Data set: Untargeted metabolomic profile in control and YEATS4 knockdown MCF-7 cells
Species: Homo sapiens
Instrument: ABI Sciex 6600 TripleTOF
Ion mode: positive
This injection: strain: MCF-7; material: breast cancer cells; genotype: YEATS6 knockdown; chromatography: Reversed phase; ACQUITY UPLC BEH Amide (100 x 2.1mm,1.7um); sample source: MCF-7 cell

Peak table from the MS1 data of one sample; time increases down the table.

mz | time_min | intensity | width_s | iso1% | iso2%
297.254 | 0.77 | 3.4e3 | 4 | - | -
420.330 | 0.77 | 2.3e3 | 4 | - | -
134.085 | 0.78 | 9.0e3 | 2 | - | -
218.098 | 0.78 | 3.3e3 | 3 | - | -
111.058 | 0.78 | 3.2e3 | 4 | - | -
120.084 | 0.78 | 2.6e3 | 5 | - | -
124.091 | 0.78 | 2.4e3 | 6 | - | -
828.584 | 0.80 | 1.5e4 | 3 | 44 | -
820.618 | 0.80 | 1.5e4 | 3 | 44 | -
822.634 | 0.80 | 1.3e4 | 3 | 50 | -
818.605 | 0.80 | 1.2e4 | 3 | 45 | -
858.632 | 0.80 | 9.9e3 | 3 | - | -
888.687 | 0.80 | 7.6e3 | 3 | - | -
296.267 | 0.80 | 7.2e3 | 4 | - | -
848.655 | 0.80 | 6.6e3 | 3 | 68 | -
890.704 | 0.80 | 5.2e3 | 4 | 57 | -
826.572 | 0.80 | 4.3e3 | 3 | - | -
272.268 | 0.80 | 4.1e3 | 5 | - | -
286.285 | 0.80 | 3.9e3 | 4 | - | -
846.643 | 0.80 | 3.6e3 | 4 | - | -
940.719 | 0.80 | 2.3e3 | 3 | - | -
118.068 | 0.80 | 1.7e3 | 11 | - | -
795.606 | 0.81 | 1.5e4 | 3 | - | -
802.571 | 0.81 | 1.1e4 | 3 | 54 | -
462.433 | 0.81 | 7.5e3 | 2 | 36 | -
230.256 | 0.81 | 6.6e3 | 3 | - | -
800.650 | 0.81 | 5.6e3 | 3 | - | -
824.644 | 0.81 | 5.4e3 | 4 | - | -
776.558 | 0.81 | 4.8e3 | 3 | 66 | -
840.610 | 0.81 | 2.0e3 | 10 | - | -
624.538 | 0.81 | 1.6e3 | 3 | - | -
870.637 | 0.81 | 1.5e3 | 4 | - | -
798.629 | 0.82 | 9.2e3 | 3 | - | -
217.114 | 0.82 | 4.4e3 | 58 | - | -
756.271 | 0.82 | 3.6e3 | 3 | - | -
261.271 | 0.82 | 3.5e3 | 3 | - | -
316.187 | 0.82 | 3.3e3 | 6 | - | -
713.525 | 0.82 | 2.9e3 | 2 | - | -
182.100 | 0.82 | 2.8e3 | 3 | - | -
853.601 | 0.82 | 2.5e3 | 3 | - | -
226.106 | 0.82 | 1.9e3 | 3 | - | -
869.619 | 0.82 | 1.6e3 | 4 | - | -
778.187 | 0.82 | 1.6e3 | 3 | - | -
434.397 | 0.83 | 1.1e4 | 4 | 35 | -
742.568 | 0.83 | 7.7e3 | 5 | 49 | -
261.135 | 0.83 | 2.3e3 | 3 | - | -
868.632 | 0.83 | 2.0e3 | 3 | - | -
722.590 | 0.83 | 1.5e3 | 13 | - | -
129.058 | 0.84 | 1.2e4 | 8 | - | -
434.401 | 0.84 | 1.1e4 | 5 | 36 | -
228.240 | 0.84 | 3.1e3 | 4 | - | -
297.146 | 0.85 | 2.3e3 | 6 | - | -
72.046 | 0.85 | 1.9e3 | 3 | - | -
845.596 | 0.85 | 1.8e3 | 3 | - | -
847.617 | 0.85 | 1.5e3 | 4 | - | -
147.070 | 0.86 | 1.4e4 | 7 | - | -
169.139 | 0.87 | 3.4e3 | 13 | - | -
337.118 | 0.87 | 3.2e3 | 8 | - | -
232.237 | 0.87 | 1.6e3 | 5 | - | -
421.212 | 0.88 | 1.1e4 | 4 | - | -
96.047 | 0.88 | 9.5e3 | 6 | - | -
122.689 | 0.88 | 6.4e3 | 5 | - | -
106.032 | 0.88 | 6.1e3 | 4 | - | -
91.056 | 0.88 | 3.2e3 | 6 | - | -
619.299 | 0.88 | 1.7e3 | 3 | - | -
434.220 | 0.88 | 1.4e3 | 5 | - | -
107.088 | 0.89 | 5.2e3 | 6 | - | -
230.100 | 0.89 | 3.1e3 | 3 | - | -
422.221 | 0.89 | 2.9e3 | 4 | - | -
612.207 | 0.89 | 2.4e3 | 69 | 44 | 26
470.403 | 0.89 | 2.2e3 | 13 | 35 | -
388.212 | 0.89 | 2.1e3 | 3 | - | -
531.427 | 0.89 | 1.6e3 | 9 | - | -
105.047 | 0.90 | 5.1e3 | 7 | - | -
310.214 | 0.91 | 2.5e3 | 19 | - | -
478.436 | 0.91 | 1.9e3 | 5 | - | -
391.300 | 0.91 | 1.6e3 | 53 | - | -
419.332 | 0.91 | 1.4e3 | 11 | 34 | -
286.322 | 0.92 | 5.6e3 | 4 | - | -
327.019 | 0.92 | 2.1e3 | 15 | - | -
268.112 | 0.92 | 1.6e3 | 5 | - | -
247.103 | 0.92 | 1.5e3 | 12 | - | -
536.187 | 0.93 | 6.3e3 | 101 | - | -
195.129 | 0.93 | 4.1e3 | 14 | - | -
856.628 | 0.93 | 2.1e3 | 3 | - | -
820.613 | 0.93 | 1.8e3 | 9 | - | -
684.226 | 0.94 | 2.0e3 | 10 | - | -
251.195 | 0.95 | 1.4e3 | 36 | - | -
306.276 | 0.96 | 1.4e4 | 6 | 18 | -
765.555 | 0.96 | 2.0e3 | 7 | - | -
206.096 | 0.96 | 1.8e3 | 13 | - | -
265.012 | 0.96 | 1.6e3 | 14 | - | -
758.254 | 0.96 | 1.5e3 | 35 | - | -
164.098 | 0.97 | 1.5e3 | 6 | - | -
450.397 | 0.99 | 9.3e3 | 6 | 27 | 8
298.285 | 0.99 | 6.4e3 | 11 | 25 | -
378.336 | 0.99 | 4.8e3 | 5 | - | -
131.072 | 0.99 | 1.4e3 | 13 | - | -
79.023 | 1.00 | 3.1e3 | 8 | - | -
221.100 | 1.00 | 1.5e3 | 40 | - | -
239.157 | 1.01 | 6.5e3 | 6 | - | -
280.274 | 1.01 | 5.4e3 | 7 | 30 | -
330.349 | 1.01 | 3.2e3 | 7 | 24 | -
612.213 | 1.01 | 2.0e3 | 11 | - | -
147.085 | 1.01 | 1.6e3 | 12 | - | -
151.101 | 1.01 | 1.5e3 | 10 | - | -
119.038 | 1.01 | 1.4e3 | 17 | - | -
208.176 | 1.02 | 4.2e3 | 6 | - | -
355.079 | 1.02 | 1.8e3 | 11 | - | -
522.459 | 1.02 | 1.6e3 | 6 | - | -
108.058 | 1.03 | 7.5e3 | 15 | - | -
130.069 | 1.04 | 1.0e4 | 15 | - | -
259.236 | 1.04 | 2.8e3 | 5 | - | -
374.380 | 1.04 | 2.1e3 | 5 | 27 | -
265.014 | 1.04 | 1.8e3 | 30 | - | -
258.231 | 1.05 | 9.1e3 | 4 | - | -
374.375 | 1.05 | 2.2e3 | 8 | 26 | -
254.258 | 1.08 | 2.9e3 | 9 | 15 | -
736.520 | 1.08 | 2.2e3 | 9 | - | -
211.105 | 1.08 | 1.8e3 | 10 | - | -
327.021 | 1.08 | 1.8e3 | 52 | - | -
283.185 | 1.09 | 5.5e3 | 5 | 21 | -
348.323 | 1.09 | 2.1e3 | 10 | 27 | -
912.686 | 1.09 | 1.6e3 | 18 | - | -
422.366 | 1.09 | 1.5e3 | 4 | - | -
346.345 | 1.10 | 8.3e3 | 6 | - | -
347.348 | 1.10 | 3.5e3 | 3 | - | -
494.425 | 1.10 | 3.4e3 | 6 | 33 | 14
610.209 | 1.11 | 4.9e3 | 98 | - | -
120.069 | 1.11 | 3.0e3 | 9 | - | -
273.452 | 1.11 | 3.0e3 | 6 | - | -
256.273 | 1.11 | 2.8e3 | 7 | - | -
878.606 | 1.11 | 1.4e3 | 7 | - | -
279.170 | 1.13 | 8.0e3 | 96 | - | -
390.372 | 1.14 | 2.1e3 | 6 | - | -
350.303 | 1.15 | 2.7e3 | 7 | 26 | -
684.232 | 1.15 | 2.6e3 | 61 | - | -
855.607 | 1.15 | 2.6e3 | 27 | - | -
227.184 | 1.15 | 2.1e3 | 13 | - | -
730.332 | 1.15 | 1.5e3 | 31 | - | -
258.170 | 1.17 | 3.3e3 | 9 | 29 | -
883.640 | 1.17 | 1.6e3 | 19 | - | -
146.064 | 1.17 | 2.1e3 | 27 | - | -
70.067 | 1.18 | 1.1e4 | 8 | 6 | -
736.602 | 1.18 | 1.7e3 | 4 | - | -
362.341 | 1.19 | 1.0e4 | 7 | 23 | 5
355.077 | 1.19 | 5.4e3 | 11 | 23 | -
244.273 | 1.19 | 2.7e3 | 7 | 23 | -
544.312 | 1.19 | 1.5e3 | 7 | - | -
280.172 | 1.24 | 1.8e3 | 26 | - | -
300.213 | 1.25 | 2.0e3 | 6 | - | -
242.293 | 1.26 | 2.5e3 | 6 | 20 | -
803.584 | 1.27 | 1.4e3 | 20 | - | -
537.188 | 1.28 | 3.2e3 | 88 | - | -
334.308 | 1.28 | 2.1e3 | 8 | 26 | -
856.620 | 1.29 | 3.5e3 | 34 | - | -
281.116 | 1.29 | 1.4e3 | 7 | - | -
119.088 | 1.31 | 1.4e3 | 10 | - | -
135.084 | 1.32 | 1.5e4 | 6 | - | -
147.070 | 1.32 | 4.1e3 | 8 | - | -
321.144 | 1.32 | 3.0e3 | 7 | - | -
170.077 | 1.32 | 2.9e3 | 37 | - | -
283.186 | 1.33 | 4.5e3 | 18 | - | -
129.058 | 1.33 | 4.2e3 | 7 | - | -
388.270 | 1.33 | 4.1e3 | 21 | - | -
83.012 | 1.33 | 2.7e3 | 55 | - | -
577.543 | 1.33 | 2.2e3 | 10 | 42 | 16
214.260 | 1.34 | 4.5e3 | 6 | - | -
211.115 | 1.35 | 2.6e3 | 10 | - | -
163.128 | 1.36 | 3.9e3 | 14 | 12 | -
828.583 | 1.36 | 1.8e3 | 4 | - | -
359.149 | 1.36 | 1.4e3 | 12 | - | -
406.368 | 1.38 | 4.4e3 | 7 | 36 | -
262.248 | 1.39 | 1.3e4 | 7 | 18 | -
306.275 | 1.39 | 2.8e3 | 9 | - | -
285.109 | 1.39 | 1.5e3 | 38 | - | -
803.587 | 1.39 | 1.4e3 | 10 | - | -
149.028 | 1.40 | 1.5e4 | 59 | 12 | -
296.147 | 1.40 | 4.0e3 | 14 | - | -
107.052 | 1.42 | 2.7e3 | 33 | - | -
119.038 | 1.44 | 1.9e3 | 14 | - | -
822.636 | 1.45 | 4.1e3 | 26 | - | -
850.663 | 1.45 | 1.5e3 | 21 | - | -
371.330 | 1.45 | 2.3e3 | 48 | - | -
144.085 | 1.45 | 1.4e3 | 43 | - | -
860.653 | 1.46 | 8.7e3 | 23 | 57 | -
830.605 | 1.46 | 8.5e3 | 23 | - | -
344.241 | 1.46 | 4.1e3 | 20 | 18 | -
309.150 | 1.46 | 3.1e3 | 14 | - | -
137.069 | 1.46 | 2.1e3 | 33 | - | -
72.082 | 1.46 | 1.6e3 | 8 | - | -
102.058 | 1.46 | 1.4e3 | 7 | - | -
838.661 | 1.47 | 3.8e3 | 26 | - | -
828.588 | 1.47 | 2.7e3 | 15 | - | -
694.557 | 1.47 | 2.3e3 | 20 | - | -
823.640 | 1.47 | 2.2e3 | 25 | 71 | -
327.213 | 1.47 | 2.1e3 | 21 | - | -
291.286 | 1.47 | 1.9e3 | 5 | - | -
820.620 | 1.48 | 4.7e3 | 23 | 57 | -
818.604 | 1.48 | 4.1e3 | 16 | 52 | -
625.544 | 1.48 | 3.0e3 | 25 | 51 | -
848.651 | 1.48 | 2.9e3 | 17 | - | -
147.082 | 1.48 | 2.4e3 | 7 | - | -
649.546 | 1.48 | 1.4e3 | 17 | 55 | -
125.075 | 1.48 | 1.4e3 | 63 | - | -
310.215 | 1.51 | 1.6e3 | 12 | - | -
237.205 | 1.51 | 1.5e3 | 31 | - | -
790.572 | 1.53 | 1.3e4 | 20 | 53 | -
797.621 | 1.53 | 3.4e3 | 19 | - | -
254.222 | 1.53 | 1.8e3 | 7 | - | -
288.210 | 1.53 | 1.7e3 | 6 | 21 | -
839.665 | 1.53 | 1.6e3 | 29 | - | -
849.654 | 1.53 | 1.5e3 | 19 | - | -
450.397 | 1.53 | 1.4e3 | 6 | 39 | -
107.063 | 1.54 | 5.8e3 | 8 | - | -
385.289 | 1.54 | 2.9e3 | 22 | - | -
272.305 | 1.54 | 2.7e3 | 19 | 28 | -
663.481 | 1.54 | 1.5e3 | 25 | - | -
794.604 | 1.55 | 1.3e4 | 17 | 47 | -
557.310 | 1.55 | 1.7e3 | 19 | - | -
796.617 | 1.56 | 7.4e3 | 19 | - | -
792.587 | 1.57 | 1.3e4 | 17 | - | -
135.059 | 1.57 | 5.5e3 | 8 | - | -
749.612 | 1.58 | 1.7e3 | 7 | - | -
127.054 | 1.58 | 1.7e3 | 10 | - | -
811.638 | 1.59 | 1.5e4 | 21 | 56 | -
386.292 | 1.59 | 1.4e3 | 18 | - | -
300.301 | 1.60 | 4.0e3 | 8 | 23 | -
144.070 | 1.61 | 8.8e3 | 8 | - | -
793.591 | 1.61 | 6.2e3 | 21 | - | -
282.290 | 1.61 | 5.3e3 | 6 | 18 | -
798.633 | 1.61 | 3.7e3 | 18 | - | -
802.571 | 1.62 | 3.4e3 | 22 | 56 | -
814.664 | 1.62 | 3.2e3 | 19 | 48 | 22
813.652 | 1.63 | 3.3e3 | 20 | - | -
800.648 | 1.63 | 3.0e3 | 18 | - | -
74.062 | 1.64 | 1.0e4 | 5 | - | -
161.097 | 1.64 | 5.3e3 | 8 | - | -
84.046 | 1.65 | 3.4e3 | 11 | - | -
715.539 | 1.66 | 1.9e3 | 8 | - | -
799.641 | 1.66 | 1.8e3 | 7 | - | -
776.555 | 1.68 | 3.4e3 | 13 | 48 | -
740.552 | 1.69 | 1.3e4 | 21 | 50 | -
736.522 | 1.69 | 1.0e4 | 11 | 60 | -
775.635 | 1.69 | 6.3e3 | 15 | - | -
432.297 | 1.69 | 4.4e3 | 8 | 31 | -
623.529 | 1.69 | 2.2e3 | 21 | - | -
750.536 | 1.69 | 1.8e3 | 15 | - | -
599.531 | 1.69 | 1.5e3 | 8 | 45 | -
61.041 | 1.70 | 2.9e3 | 5 | - | -
597.512 | 1.70 | 2.8e3 | 11 | 39 | -
204.112 | 1.70 | 2.1e3 | 9 | - | -
801.653 | 1.70 | 1.4e3 | 17 | - | -
202.187 | 1.72 | 2.8e3 | 12 | - | -
339.302 | 1.73 | 5.6e3 | 22 | - | -
756.273 | 1.73 | 3.4e3 | 9 | - | -
742.568 | 1.76 | 1.2e4 | 13 | 46 | -
749.614 | 1.76 | 4.6e3 | 14 | - | -
662.503 | 1.76 | 1.8e3 | 8 | - | -
813.609 | 1.76 | 1.6e3 | 4 | - | -
763.624 | 1.77 | 6.5e3 | 10 | - | -
712.521 | 1.77 | 3.8e3 | 20 | - | -
796.560 | 1.77 | 3.2e3 | 8 | - | -
750.544 | 1.77 | 2.2e3 | 13 | - | -
340.306 | 1.77 | 2.0e3 | 12 | - | -
829.605 | 1.77 | 1.8e3 | 14 | - | -
815.630 | 1.77 | 1.5e3 | 7 | 70 | -
476.326 | 1.78 | 4.5e3 | 8 | 25 | -
575.524 | 1.78 | 3.1e3 | 11 | 52 | -
253.118 | 1.78 | 2.1e3 | 9 | - | -
291.284 | 1.79 | 4.2e3 | 13 | - | -
730.333 | 1.79 | 4.2e3 | 10 | - | -
729.316 | 1.80 | 2.6e3 | 6 | - | -
803.590 | 1.80 | 2.3e3 | 9 | - | -
731.313 | 1.80 | 1.6e3 | 7 | - | -
801.575 | 1.80 | 1.5e3 | 10 | - | -
820.588 | 1.80 | 1.5e3 | 6 | - | -
728.325 | 1.81 | 4.3e3 | 9 | - | -
184.080 | 1.82 | 4.5e3 | 16 | - | -
334.306 | 1.82 | 2.8e3 | 10 | - | -
751.055 | 1.82 | 1.5e3 | 10 | 136 | -
714.538 | 1.83 | 7.7e3 | 16 | - | -
722.591 | 1.83 | 5.5e3 | 14 | - | -
334.310 | 1.83 | 2.9e3 | 5 | 30 | -
267.155 | 1.84 | 4.6e3 | 15 | - | -
713.525 | 1.84 | 2.6e3 | 15 | - | -
576.535 | 1.84 | 1.7e3 | 9 | - | -
547.494 | 1.85 | 4.3e3 | 8 | 52 | -
695.559 | 1.85 | 2.4e3 | 12 | - | -
724.522 | 1.85 | 2.4e3 | 12 | 60 | -
710.504 | 1.85 | 2.4e3 | 13 | - | -
758.252 | 1.85 | 1.5e3 | 10 | - | -
715.538 | 1.86 | 4.5e3 | 13 | - | -
824.615 | 1.86 | 2.4e3 | 16 | - | -
818.617 | 1.86 | 1.8e3 | 8 | - | -
850.634 | 1.86 | 1.4e3 | 2 | - | -
217.113 | 1.87 | 4.0e3 | 9 | - | -
520.354 | 1.87 | 2.9e3 | 18 | 42 | -
538.185 | 1.87 | 2.8e3 | 86 | 31 | -
771.543 | 1.87 | 2.4e3 | 7 | - | -
368.438 | 1.87 | 1.5e3 | 5 | - | -
173.076 | 1.89 | 2.8e3 | 6 | - | -
313.283 | 1.89 | 1.8e3 | 8 | - | -
691.535 | 1.90 | 1.3e4 | 6 | - | -
272.141 | 1.90 | 1.7e3 | 8 | - | -
253.121 | 1.90 | 1.5e3 | 6 | - | -
116.074 | 1.91 | 1.6e3 | 9 | - | -
298.358 | 1.92 | 6.7e3 | 4 | 34 | -
790.592 | 1.92 | 4.0e3 | 11 | 73 | -
107.052 | 1.92 | 3.8e3 | 17 | - | -
674.502 | 1.92 | 3.4e3 | 9 | 57 | -
312.377 | 1.92 | 3.1e3 | 4 | - | -
660.485 | 1.92 | 1.5e3 | 9 | - | -
664.520 | 1.93 | 7.7e3 | 8 | - | -
311.270 | 1.93 | 3.6e3 | 6 | - | -
698.505 | 1.93 | 3.0e3 | 10 | 49 | -
822.601 | 1.93 | 2.1e3 | 6 | - | -
660.493 | 1.93 | 1.5e3 | 9 | 51 | -
662.503 | 1.94 | 6.3e3 | 8 | 45 | -
799.600 | 1.94 | 1.5e3 | 18 | - | -
265.013 | 1.94 | 1.5e3 | 19 | - | -
191.088 | 1.95 | 1.6e3 | 13 | - | -
284.342 | 1.96 | 7.2e3 | 3 | - | -
244.272 | 1.96 | 4.8e3 | 5 | - | -
665.521 | 1.96 | 3.9e3 | 9 | - | -
340.272 | 1.96 | 2.8e3 | 8 | 23 | -
648.486 | 1.96 | 2.0e3 | 7 | 37 | -
765.573 | 1.96 | 1.9e3 | 4 | - | -
539.300 | 1.96 | 1.9e3 | 12 | - | -
557.307 | 1.96 | 1.6e3 | 10 | - | -
672.487 | 1.96 | 1.4e3 | 6 | 47 | -
650.503 | 1.97 | 1.5e4 | 6 | 41 | 9
802.630 | 1.97 | 2.6e3 | 12 | 77 | -
800.612 | 1.97 | 1.9e3 | 13 | 52 | -
83.012 | 1.97 | 1.8e3 | 9 | - | -
557.312 | 1.97 | 1.6e3 | 13 | - | -
256.310 | 1.98 | 7.7e3 | 4 | - | -
298.110 | 1.98 | 7.2e3 | 14 | - | -
112.054 | 1.98 | 2.3e3 | 19 | - | -
247.103 | 1.98 | 1.4e3 | 12 | - | -
564.382 | 1.99 | 2.5e3 | 16 | - | -
204.112 | 1.99 | 2.2e3 | 14 | - | -
272.306 | 1.99 | 1.7e3 | 12 | - | -
336.188 | 2.00 | 3.7e3 | 3 | 29 | -
798.599 | 2.00 | 2.9e3 | 10 | - | -
84.046 | 2.00 | 2.5e3 | 16 | - | -
878.605 | 2.00 | 1.6e3 | 5 | 66 | -
167.087 | 2.01 | 5.6e3 | 14 | - | -
81.047 | 2.01 | 5.2e3 | 14 | - | -
908.657 | 2.01 | 4.8e3 | 3 | 63 | -
912.685 | 2.01 | 3.1e3 | 3 | 50 | 29
511.324 | 2.01 | 3.0e3 | 9 | - | -
911.669 | 2.01 | 1.5e3 | 5 | - | -
190.097 | 2.01 | 1.5e3 | 9 | - | -
208.177 | 2.02 | 9.0e3 | 12 | 16 | -
854.605 | 2.02 | 7.0e3 | 5 | 54 | -
359.250 | 2.02 | 4.4e3 | 9 | 21 | 9
910.671 | 2.02 | 3.7e3 | 3 | 44 | -
198.192 | 2.02 | 2.7e3 | 10 | - | -
83.062 | 2.02 | 2.5e3 | 4 | - | -
475.302 | 2.02 | 2.2e3 | 10 | - | -
533.306 | 2.02 | 1.6e3 | 9 | 28 | -
147.085 | 2.02 | 1.6e3 | 18 | - | -
880.622 | 2.02 | 1.6e3 | 4 | 59 | -
882.639 | 2.04 | 5.4e3 | 3 | 51 | -
302.316 | 2.04 | 3.4e3 | 11 | 27 | -
493.312 | 2.04 | 3.3e3 | 9 | - | -
137.050 | 2.04 | 3.1e3 | 6 | - | -
339.302 | 2.04 | 3.1e3 | 13 | - | -
180.180 | 2.04 | 2.7e3 | 11 | - | -
852.590 | 2.04 | 1.7e3 | 5 | 69 | -
113.049 | 2.04 | 1.5e3 | 13 | - | -
774.600 | 2.05 | 6.7e3 | 6 | 51 | -
856.621 | 2.05 | 5.7e3 | 6 | 53 | -
858.636 | 2.05 | 3.9e3 | 5 | 45 | -
132.048 | 2.05 | 3.0e3 | 15 | 15 | -
228.277 | 2.05 | 2.4e3 | 6 | 24 | -
776.614 | 2.06 | 1.2e4 | 10 | 47 | -
890.700 | 2.06 | 3.1e3 | 4 | 58 | 28
888.685 | 2.06 | 2.5e3 | 5 | 60 | -
171.155 | 2.06 | 1.9e3 | 9 | - | -
206.097 | 2.06 | 1.5e3 | 38 | - | -
281.108 | 2.06 | 1.4e3 | 7 | - | -
860.655 | 2.07 | 1.4e4 | 5 | 52 | -
820.619 | 2.07 | 6.5e3 | 5 | 48 | -
822.636 | 2.07 | 5.5e3 | 5 | 44 | -
818.609 | 2.07 | 5.1e3 | 5 | 51 | -
258.289 | 2.07 | 3.6e3 | 9 | 23 | -
608.409 | 2.07 | 1.5e3 | 16 | - | -
828.588 | 2.08 | 9.4e3 | 3 | 45 | -
848.655 | 2.08 | 2.9e3 | 3 | 59 | -
826.573 | 2.08 | 2.8e3 | 5 | 68 | -
842.605 | 2.08 | 2.4e3 | 4 | 52 | -
304.311 | 2.08 | 2.3e3 | 3 | - | -
850.668 | 2.08 | 1.6e3 | 5 | 46 | -
796.620 | 2.09 | 1.1e4 | 3 | 44 | -
452.239 | 2.09 | 2.5e3 | 8 | 30 | -
816.591 | 2.09 | 1.4e3 | 5 | 55 | -
792.587 | 2.10 | 1.4e4 | 5 | 43 | -
748.583 | 2.10 | 1.2e4 | 12 | 46 | -
